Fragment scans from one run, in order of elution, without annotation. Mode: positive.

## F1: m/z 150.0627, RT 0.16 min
105.0358|100.0, 95.0497|31.0, 77.0396|17.9, 106.0388|7.6, 99.0018|3.6

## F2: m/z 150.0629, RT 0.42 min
105.0352|100.0, 95.0484|18.9, 77.0410|15.9, 106.0408|6.9, 150.0647|3.2

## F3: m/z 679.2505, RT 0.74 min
365.1361|100.0, 337.1054|45.3, 366.1378|20.4, 338.1041|8.5, 367.1411|3.2, 365.0703|2.4

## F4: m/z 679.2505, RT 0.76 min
365.1357|100.0, 337.1033|50.0, 366.1395|25.6, 338.1076|11.1, 367.1414|2.3, 339.1088|2.2

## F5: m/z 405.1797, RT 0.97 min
217.0748|100.0, 245.0689|55.2, 263.0788|32.5, 199.0638|29.5, 235.0849|27.4, 218.0762|8.2, 181.0518|8.0, 246.0719|6.1, 227.0606|5.3, 155.0691|4.2

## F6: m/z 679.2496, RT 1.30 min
365.1349|100.0, 337.1028|51.2, 366.1380|17.7, 338.1070|10.6

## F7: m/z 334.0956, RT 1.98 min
149.0588|100.0, 105.0332|18.7, 150.0629|10.9, 106.0373|3.6, 197.0104|2.2

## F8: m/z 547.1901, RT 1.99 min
337.1027|100.0, 338.1060|20.8, 233.0774|13.6, 339.1109|3.1

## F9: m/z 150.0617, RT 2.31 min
105.0339|100.0, 95.0497|22.9, 77.0391|20.5, 106.0385|5.4

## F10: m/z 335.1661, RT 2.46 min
149.0584|100.0, 303.1410|69.7, 150.0640|58.8, 105.0332|45.2, 215.0237|22.4, 167.0708|20.7, 197.0078|18.9, 335.1639|17.8, 106.0371|16.6, 105.0147|11.8

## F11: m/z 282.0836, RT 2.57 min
124.0863|100.0, 125.0887|66.5, 108.0440|56.4, 205.0461|54.8, 157.0145|48.4, 204.0409|45.1, 156.0112|42.5, 109.0483|36.2, 214.1144|29.7, 92.0494|28.2

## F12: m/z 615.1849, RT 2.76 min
337.1028|100.0, 338.1053|23.3, 301.0715|13.9, 149.0565|4.2, 339.1114|3.9, 299.1439|3.4, 365.1353|2.8

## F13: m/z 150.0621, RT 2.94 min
105.0354|100.0, 95.0498|27.1, 77.0403|10.1, 106.0456|7.1, 105.0057|4.5, 150.0637|4.3

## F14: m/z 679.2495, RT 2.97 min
365.1343|100.0, 337.1046|65.4, 366.1393|33.5, 338.1074|14.8, 367.1805|5.0, 305.0958|4.0, 505.1615|3.5, 367.1429|3.4, 231.0593|2.8, 339.1425|2.4

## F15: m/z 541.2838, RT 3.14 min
541.2827|100.0, 523.2712|27.1, 539.2654|19.7, 329.0826|16.7, 479.1834|12.5, 181.0500|8.1, 397.1461|7.6, 337.1021|6.8, 524.2736|6.8, 267.1549|6.0

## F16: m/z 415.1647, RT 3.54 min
263.0801|100.0, 245.0696|98.0, 227.0592|27.5, 264.0824|10.8, 246.0713|8.5, 173.0605|7.6, 281.0870|6.2, 209.0500|5.7, 205.0854|5.2, 415.1594|5.0

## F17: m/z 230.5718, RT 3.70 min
105.0344|100.0, 215.0233|82.9, 149.0600|58.5, 197.0125|54.7, 179.0016|30.8, 160.9919|13.4, 95.0499|11.6, 106.0374|11.1, 150.0633|9.0, 216.0269|8.4

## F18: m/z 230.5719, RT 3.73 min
105.0346|100.0, 215.0224|91.2, 197.0125|63.6, 149.0598|63.3, 179.0020|33.5, 95.0503|13.2, 160.9917|12.0, 106.0383|10.9, 150.0628|9.4, 216.0258|9.3

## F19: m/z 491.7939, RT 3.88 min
489.2602|100.0, 133.0868|81.6, 303.1450|80.1, 233.0773|61.7, 301.0982|60.2, 319.1079|53.5, 89.0595|49.4, 337.1033|48.7, 283.1544|44.6, 267.0533|43.0

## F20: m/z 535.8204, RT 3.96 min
133.0854|100.0, 337.1042|92.8, 533.3010|72.3, 144.0766|50.0, 233.0789|36.4, 102.0679|35.6, 177.1130|35.4, 347.1608|33.9, 277.1008|32.4, 325.1254|32.2

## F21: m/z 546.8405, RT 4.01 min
337.1055|100.0, 338.1095|17.9, 233.0761|10.9, 335.1829|5.2, 339.1132|2.9, 133.0869|2.6, 365.1407|2.2

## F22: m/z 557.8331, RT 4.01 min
133.0874|100.0, 89.0602|53.0, 177.1140|31.8, 337.1049|31.4, 349.1986|30.1, 151.0375|28.7, 124.0797|28.4, 259.0861|25.6, 277.0958|24.8, 149.0611|21.0

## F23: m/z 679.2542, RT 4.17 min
365.1385|100.0, 337.1066|52.5, 366.1404|29.1, 338.1090|11.5, 365.1962|8.2, 363.1797|5.4, 367.2090|4.2, 335.1907|3.6, 181.0504|3.4, 337.1994|2.7

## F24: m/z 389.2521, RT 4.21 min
389.2522|100.0, 217.0819|51.1, 235.0922|11.9, 218.0869|5.7, 105.0368|5.1, 247.0858|4.9, 387.1887|4.4, 387.2380|4.3, 159.0792|4.1, 261.1013|3.9

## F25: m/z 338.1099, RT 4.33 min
336.1855|100.0, 335.1850|32.6, 338.1070|15.3, 149.0965|6.9, 215.0265|5.5, 105.0333|5.0

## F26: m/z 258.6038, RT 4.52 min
105.0344|100.0, 163.0758|45.8, 215.0233|36.5, 197.0128|23.9, 179.0024|12.2, 106.0377|10.0, 164.0789|6.9, 160.9910|4.9, 95.0510|3.3, 216.0269|3.3

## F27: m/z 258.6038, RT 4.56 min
105.0345|100.0, 163.0752|41.1, 215.0231|29.5, 197.0127|20.7, 106.0381|10.8, 179.0024|10.4, 164.0791|6.7, 160.9902|6.1, 229.0404|2.2, 131.0026|2.2

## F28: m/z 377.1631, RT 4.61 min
258.1021|100.0, 215.0231|61.0, 295.0859|47.1, 197.0131|42.2, 313.0973|28.5, 197.0843|25.6, 179.0017|20.9, 105.0344|17.6, 206.0875|16.4, 209.0703|11.3

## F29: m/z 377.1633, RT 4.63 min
258.1016|100.0, 215.0225|72.6, 197.0131|44.3, 295.0868|35.5, 313.0979|29.9, 105.0339|27.0, 197.0821|14.4, 191.0622|13.5, 209.0708|13.5, 179.0021|12.6

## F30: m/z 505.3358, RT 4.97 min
505.3359|100.0, 503.2955|20.0, 227.1288|16.4, 503.2617|11.7, 245.1405|10.4, 233.0765|8.5, 261.1148|7.7, 267.1606|7.3, 471.2643|5.7, 163.1114|5.5

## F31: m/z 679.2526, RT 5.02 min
365.1376|100.0, 337.1050|65.1, 366.1390|22.5, 351.2128|15.9, 338.1081|9.2, 353.2346|8.0, 367.1385|4.4, 365.1982|4.2, 677.3307|3.6, 387.2048|3.4

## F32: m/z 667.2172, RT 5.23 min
353.1007|100.0, 337.1051|82.9, 338.1094|21.1, 354.1033|18.6, 335.1861|9.9, 609.2558|8.5, 622.0318|3.7, 353.2336|3.7, 549.2277|3.6, 227.1323|3.2

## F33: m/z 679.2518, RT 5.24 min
365.1369|100.0, 337.1049|64.1, 353.1011|56.8, 366.1408|24.3, 338.1104|10.5, 335.1828|9.1, 367.1188|8.1, 354.1086|6.8, 387.2042|5.8, 335.2223|5.2

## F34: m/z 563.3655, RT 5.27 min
561.3398|100.0, 227.1278|42.5, 353.0983|27.4, 323.1826|20.0, 401.2180|14.1, 337.1010|13.7, 261.1102|13.5, 125.0955|10.8, 228.1348|10.8, 353.1929|10.8

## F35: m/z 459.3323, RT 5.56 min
459.3297|100.0, 457.3160|11.2, 261.1133|5.6, 121.1002|3.5, 457.2594|3.5, 135.0822|3.1

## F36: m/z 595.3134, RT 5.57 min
595.3130|100.0, 592.4104|32.3, 593.3281|29.8, 279.1558|19.8, 337.1071|17.4, 409.2182|13.8, 209.0824|13.6, 227.1279|12.5, 407.2094|9.2, 593.4089|7.8

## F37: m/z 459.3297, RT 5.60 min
459.3308|100.0, 457.3134|13.5, 457.2757|5.2, 263.0860|3.7

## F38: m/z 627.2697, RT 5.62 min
627.2718|100.0, 624.0345|68.1, 439.1657|46.1, 227.1278|33.7, 457.1738|26.3, 263.0805|20.7, 213.1133|18.2, 625.3230|17.9, 625.0365|17.2, 453.1823|17.2

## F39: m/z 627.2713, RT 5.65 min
624.0375|100.0, 627.2689|44.9, 624.3087|38.8, 625.3179|29.8, 439.1662|26.3, 227.1281|24.6, 625.0416|16.7, 133.0876|15.0, 263.0844|14.6, 453.1822|14.0

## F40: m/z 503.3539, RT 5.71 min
503.3562|100.0, 317.1735|16.4, 501.3346|16.3, 501.2891|13.4, 261.1102|8.7, 265.1390|5.0, 417.1595|5.0, 399.1501|5.0, 153.0926|4.6, 435.1767|3.6

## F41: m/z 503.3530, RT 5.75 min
503.3547|100.0, 501.3383|36.5, 317.1725|24.4, 501.2795|12.0, 261.1076|7.1, 265.1422|6.3, 233.0809|4.7, 267.1528|4.7, 262.1140|4.0, 133.0997|3.9

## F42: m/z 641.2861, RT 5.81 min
641.2858|100.0, 453.1811|86.6, 227.1279|54.7, 471.1913|35.1, 263.0808|24.4, 454.1859|20.5, 301.0982|10.8, 228.1334|10.5, 639.3361|9.4, 415.1648|9.1

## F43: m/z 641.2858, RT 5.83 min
641.2837|100.0, 227.1297|62.8, 453.1807|54.4, 471.1885|38.5, 639.3328|19.3, 263.0807|17.2, 415.1593|15.6, 245.0712|9.9, 454.1829|9.3, 415.2328|8.3

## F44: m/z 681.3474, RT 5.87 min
365.1376|100.0, 337.1050|48.5, 681.3485|45.4, 679.4611|43.8, 366.1376|25.0, 338.1098|9.0, 367.2133|7.9, 679.3365|7.1, 365.2301|6.5, 493.2378|6.4

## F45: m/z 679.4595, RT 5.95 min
365.1375|100.0, 337.1057|54.0, 679.4617|33.7, 366.1403|21.5, 338.1088|12.0, 367.2103|10.3, 677.4458|6.5, 365.2305|6.5, 365.1915|5.2, 367.1502|3.6

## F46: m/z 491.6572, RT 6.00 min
334.0968|100.0, 149.0600|54.9, 475.1072|30.1, 105.0342|29.4, 371.0815|13.1, 335.0995|12.1, 215.0229|10.0, 389.0918|8.8, 285.0650|8.4, 476.1115|7.9

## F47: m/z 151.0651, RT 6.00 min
105.0358|100.0, 95.0498|32.0, 77.0399|20.7, 149.0601|18.8, 106.0387|15.5, 96.0533|3.3, 78.0433|2.1

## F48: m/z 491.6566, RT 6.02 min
334.0968|100.0, 149.0599|58.4, 105.0342|33.8, 475.1079|30.0, 335.0991|13.4, 371.0811|12.9, 215.0231|10.8, 389.0919|9.6, 285.0652|9.0, 476.1121|8.4

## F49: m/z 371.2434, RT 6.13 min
149.0593|100.0, 105.0335|21.4, 125.0951|17.7, 245.0709|13.9, 97.1013|13.5, 263.0811|11.7, 189.1142|10.5, 371.2473|9.9, 127.1112|8.7, 107.0855|7.5

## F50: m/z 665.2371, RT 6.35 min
351.1212|100.0, 337.1053|77.0, 352.1245|22.9, 338.1083|17.7, 371.2129|7.3, 337.2366|3.9, 663.4136|3.0, 353.2028|2.4, 353.1255|2.3

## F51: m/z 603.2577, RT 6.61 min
365.1364|100.0, 261.1098|83.7, 366.1398|16.9, 262.1130|12.8, 337.1049|8.1, 601.3696|5.0, 259.0908|2.3

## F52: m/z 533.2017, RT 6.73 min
163.0758|100.0, 503.1395|95.6, 362.1285|92.2, 105.0343|83.1, 399.1125|59.8, 301.1100|35.2, 521.1483|30.8, 504.1426|29.0, 381.1015|16.5, 215.0235|15.6

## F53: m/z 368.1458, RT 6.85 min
366.1408|100.0, 105.0344|29.0, 365.1380|19.6, 163.0769|13.4, 244.1039|4.4, 243.1010|2.9, 106.0404|2.7

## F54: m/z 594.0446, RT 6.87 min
133.0883|100.0, 89.0621|54.7, 177.1150|51.1, 247.2091|43.8, 451.2341|43.6, 407.2072|43.4, 121.0671|39.4, 495.2661|33.7, 144.0792|32.8, 291.2388|25.8

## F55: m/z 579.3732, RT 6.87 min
133.0878|100.0, 121.0666|52.9, 177.1150|51.4, 89.0622|46.5, 495.2654|41.4, 247.2098|37.8, 451.2378|36.4, 124.0819|30.9, 166.0917|30.1, 407.2065|29.3

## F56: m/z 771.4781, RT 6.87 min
771.4730|100.0, 133.0875|13.3, 247.2108|7.0, 291.2365|6.8, 768.4645|6.5, 177.1155|6.4, 768.9743|5.5, 144.0792|4.4, 89.0620|4.1, 769.4791|4.0

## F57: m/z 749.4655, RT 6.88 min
749.4592|100.0, 133.0878|12.0, 746.4504|8.8, 247.2083|7.9, 291.2371|7.3, 177.1148|7.1, 746.9581|6.9, 89.0617|5.3, 166.0938|4.5, 747.4694|3.5

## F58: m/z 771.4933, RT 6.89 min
771.4825|100.0, 133.0893|10.9, 247.2130|7.5, 768.4749|7.2, 291.2410|6.7, 768.9840|6.5, 177.1171|5.9, 769.4845|4.7, 144.0819|3.7, 89.0636|3.5

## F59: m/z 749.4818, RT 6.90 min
133.0896|100.0, 746.4592|69.5, 247.2130|64.3, 177.1173|62.4, 746.9656|54.3, 291.2402|51.3, 89.0629|42.2, 747.4701|36.6, 451.2437|29.9, 144.0813|29.8

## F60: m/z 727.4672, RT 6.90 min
133.0899|100.0, 724.4462|67.2, 177.1176|57.4, 247.2127|57.3, 291.2398|56.0, 724.9497|54.4, 89.0628|34.8, 725.4552|25.3, 124.0849|23.4, 144.0817|23.2

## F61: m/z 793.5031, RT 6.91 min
793.4965|100.0, 133.0897|9.6, 791.0014|7.7, 790.4854|6.2, 291.2401|6.1, 247.2133|5.8, 177.1172|5.7, 791.5082|3.9, 144.0808|3.6, 166.0939|3.4

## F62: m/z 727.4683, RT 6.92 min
727.4590|100.0, 133.0900|10.7, 724.4501|6.9, 724.9551|6.4, 247.2139|6.1, 177.1178|5.8, 291.2414|5.0, 89.0634|4.5, 725.4562|3.7, 166.0960|3.0

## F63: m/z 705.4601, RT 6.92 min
365.1484|100.0, 366.1519|19.6, 163.0807|3.1, 133.0908|2.9, 702.4345|2.2

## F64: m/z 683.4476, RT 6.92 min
133.0901|100.0, 680.4208|75.5, 366.1519|68.4, 680.9252|65.3, 247.2132|64.0, 365.1487|62.8, 341.2783|54.1, 177.1179|51.7, 89.0633|46.9, 291.2410|42.5

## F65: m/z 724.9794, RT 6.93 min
133.0900|100.0, 247.2139|59.5, 177.1180|53.6, 291.2419|52.0, 365.1479|37.3, 89.0633|32.4, 144.0818|31.8, 166.0956|25.5, 451.2469|24.9, 121.0692|22.3

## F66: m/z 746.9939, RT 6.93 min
133.0904|100.0, 177.1179|57.9, 291.2411|57.2, 247.2138|54.0, 89.0634|40.5, 144.0818|34.0, 166.0957|32.0, 451.2457|28.4, 121.0695|25.6, 165.0953|19.7

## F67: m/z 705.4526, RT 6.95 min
705.4465|100.0, 365.1491|47.3, 133.0912|8.4, 366.1519|7.8, 702.4354|7.0, 247.2153|6.0, 702.9399|5.3, 177.1183|4.1, 291.2429|4.0, 144.0806|3.4

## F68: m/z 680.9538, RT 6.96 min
365.1498|100.0, 337.1173|39.8, 133.0908|38.3, 247.2146|26.8, 291.2417|22.0, 177.1188|21.6, 366.1542|21.1, 89.0635|16.5, 677.4694|14.7, 121.0688|13.8

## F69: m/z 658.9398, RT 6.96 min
133.0912|100.0, 247.2151|71.3, 177.1186|52.8, 89.0635|47.7, 291.2412|43.5, 121.0696|40.5, 144.0819|36.4, 365.1480|36.0, 451.2465|28.2, 407.2188|23.5

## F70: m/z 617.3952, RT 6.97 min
617.3907|100.0, 614.3815|10.0, 540.0258|7.9, 133.0902|6.5, 614.8825|5.4, 247.2140|4.3, 121.0693|3.4, 89.0632|3.4, 177.1185|3.0, 478.0057|3.0

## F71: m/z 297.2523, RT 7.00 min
169.1284|100.0, 95.0893|31.3, 155.1480|25.3, 109.1051|24.0, 81.0739|23.0, 135.1210|18.6, 93.0744|10.4, 170.1309|8.8, 107.0895|7.5, 79.0575|6.8

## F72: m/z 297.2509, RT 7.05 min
183.1431|100.0, 169.1634|31.7, 95.0888|24.4, 251.2444|16.6, 109.1042|15.6, 81.0737|12.5, 169.1268|11.4, 153.1323|10.5, 184.1468|9.5, 135.1211|9.3

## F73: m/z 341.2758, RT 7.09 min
341.2751|100.0, 105.0366|38.3, 163.0797|37.3, 164.0859|2.5, 339.2225|2.1, 251.0874|1.8, 277.0983|1.4

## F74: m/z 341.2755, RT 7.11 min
341.2749|100.0, 163.0798|45.6, 105.0365|37.9, 339.2353|4.6, 164.0812|2.8, 251.0920|2.4, 106.0405|1.9, 339.1168|1.8

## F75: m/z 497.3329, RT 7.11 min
497.3327|100.0, 494.3255|17.9, 494.8279|8.8, 241.2228|7.6, 133.0895|7.1, 495.3319|6.4, 177.1181|4.2, 89.0634|3.8, 251.0840|2.1, 121.0684|1.5

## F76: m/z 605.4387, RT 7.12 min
605.4402|100.0, 602.3811|10.8, 602.8828|7.1, 603.3841|6.7, 602.2221|6.2, 133.0899|5.7, 365.1459|3.4, 89.0637|2.7, 603.2259|2.4, 319.2345|2.3

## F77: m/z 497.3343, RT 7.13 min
497.3324|100.0, 494.3263|17.3, 494.8260|11.9, 89.0630|8.1, 241.2231|6.0, 133.0898|6.0, 495.3268|5.5, 177.1174|3.4, 144.0812|2.3, 251.0875|1.8

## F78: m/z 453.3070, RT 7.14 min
453.3068|100.0, 450.2970|36.3, 450.8004|33.6, 241.2244|8.9, 451.3091|8.0, 133.0918|6.9, 89.0632|5.5, 177.1191|4.0, 207.0612|3.7, 275.1151|3.3

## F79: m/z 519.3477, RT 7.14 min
517.3859|100.0, 519.3472|78.7, 516.3365|8.6, 516.8392|6.1, 133.0892|3.2, 89.0628|2.0

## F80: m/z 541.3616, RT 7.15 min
541.3600|100.0, 538.3516|11.3, 538.8549|7.9, 133.0895|6.6, 539.3596|4.7, 241.2234|4.6, 89.0630|4.4, 177.1176|3.3, 371.2225|1.7, 221.1446|1.4

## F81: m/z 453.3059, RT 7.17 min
453.3054|100.0, 450.2975|48.5, 450.7993|32.0, 133.0894|10.5, 451.3017|10.1, 251.0872|6.8, 241.2213|5.5, 89.0633|4.7, 177.1181|4.1, 207.0595|4.0

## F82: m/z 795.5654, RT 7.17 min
795.5652|100.0, 793.5475|2.6, 133.0908|0.6, 792.6113|0.5

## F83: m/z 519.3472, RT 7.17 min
519.3467|100.0, 517.3840|77.3, 516.3375|10.3, 516.8414|8.8, 133.0884|4.3, 89.0621|3.5, 177.1170|3.0

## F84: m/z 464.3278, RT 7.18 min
133.0886|100.0, 89.0637|97.3, 177.1156|55.4, 85.1034|25.9, 375.2088|25.1, 233.0746|24.9, 419.2283|24.3, 333.1920|21.9, 433.2090|19.8, 353.2022|18.4

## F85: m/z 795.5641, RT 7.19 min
795.5649|100.0, 793.5483|1.5

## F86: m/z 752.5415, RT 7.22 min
752.5410|100.0, 749.5221|3.0

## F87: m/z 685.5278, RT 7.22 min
133.0897|100.0, 177.1168|57.0, 683.4504|46.0, 89.0633|44.5, 221.1440|11.8, 85.1041|11.1, 117.0940|8.3, 503.3235|8.0, 111.1224|7.6, 178.1216|7.4

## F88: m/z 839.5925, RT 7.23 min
839.5922|100.0, 837.5728|1.0, 133.0907|0.7, 836.6343|0.5

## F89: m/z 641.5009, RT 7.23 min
133.0896|100.0, 639.4238|54.2, 89.0631|44.5, 177.1174|42.6, 85.1056|13.0, 459.2959|8.9, 113.1355|7.6, 221.1468|7.6, 117.0935|6.5, 134.0918|6.4

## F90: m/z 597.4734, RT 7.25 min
133.0892|100.0, 89.0626|54.5, 595.3962|52.2, 177.1172|38.0, 85.1045|8.9, 221.1458|8.3, 134.0923|8.2, 318.2114|6.5, 381.1076|6.3, 371.2355|6.1

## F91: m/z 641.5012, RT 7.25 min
133.0894|100.0, 89.0624|49.8, 177.1178|44.6, 639.4294|22.1, 85.1054|13.0, 221.1450|11.4, 134.0923|7.2, 384.2545|6.8, 127.1528|6.7, 131.0762|6.5

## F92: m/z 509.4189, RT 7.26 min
507.3442|100.0, 133.0895|56.5, 89.0629|45.0, 177.1181|26.5, 85.1034|17.7, 362.2424|11.3, 71.0892|10.8, 333.1963|10.6, 327.2107|9.2, 134.0932|5.4

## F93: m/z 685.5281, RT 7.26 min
133.0896|100.0, 177.1166|50.7, 89.0630|41.3, 683.4492|9.3, 85.1041|9.1, 134.0928|8.6, 221.1432|8.0, 117.0945|7.8, 503.3199|6.8, 87.0475|6.4

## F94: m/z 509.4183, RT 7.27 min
133.0896|100.0, 507.3411|77.6, 89.0630|73.5, 177.1156|34.4, 71.0891|18.1, 85.1039|17.5, 333.1971|16.3, 327.2077|11.9, 221.1436|9.7, 289.1696|9.7

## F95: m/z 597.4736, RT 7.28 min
133.0897|100.0, 89.0627|56.9, 177.1162|43.4, 595.3931|13.3, 85.1047|11.2, 415.2664|8.4, 221.1426|7.5, 127.1516|7.2, 134.0921|6.9, 113.1361|6.7

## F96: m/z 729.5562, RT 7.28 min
133.0896|100.0, 89.0626|48.0, 177.1174|47.2, 221.1443|16.2, 127.1523|9.0, 183.2155|8.1, 117.0917|6.9, 315.2988|6.9, 85.1051|6.1, 113.1359|6.0

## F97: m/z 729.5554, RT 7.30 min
133.0898|100.0, 177.1170|46.7, 89.0629|40.3, 183.2154|12.1, 221.1451|11.1, 117.0945|9.3, 127.1513|8.6, 71.0889|7.0, 175.1009|6.8, 85.1038|6.6

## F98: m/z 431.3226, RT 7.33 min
429.3312|100.0, 428.2825|11.9, 428.7859|8.7

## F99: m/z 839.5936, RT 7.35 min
839.5930|100.0, 133.0894|0.8, 836.6432|0.6

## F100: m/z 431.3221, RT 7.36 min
429.3307|100.0, 428.2829|20.2, 428.7844|15.3, 133.0893|4.0, 89.0637|3.4, 251.0878|2.7, 207.0623|2.6

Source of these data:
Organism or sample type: Homo sapiens
Acquired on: maXis
Preparation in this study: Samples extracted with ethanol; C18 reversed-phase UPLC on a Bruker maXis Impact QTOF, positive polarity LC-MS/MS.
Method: C18 RP-UPLC maXis Impact positive mode
Clinical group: healthy late preterm infant
Material: skin swab
Keywords: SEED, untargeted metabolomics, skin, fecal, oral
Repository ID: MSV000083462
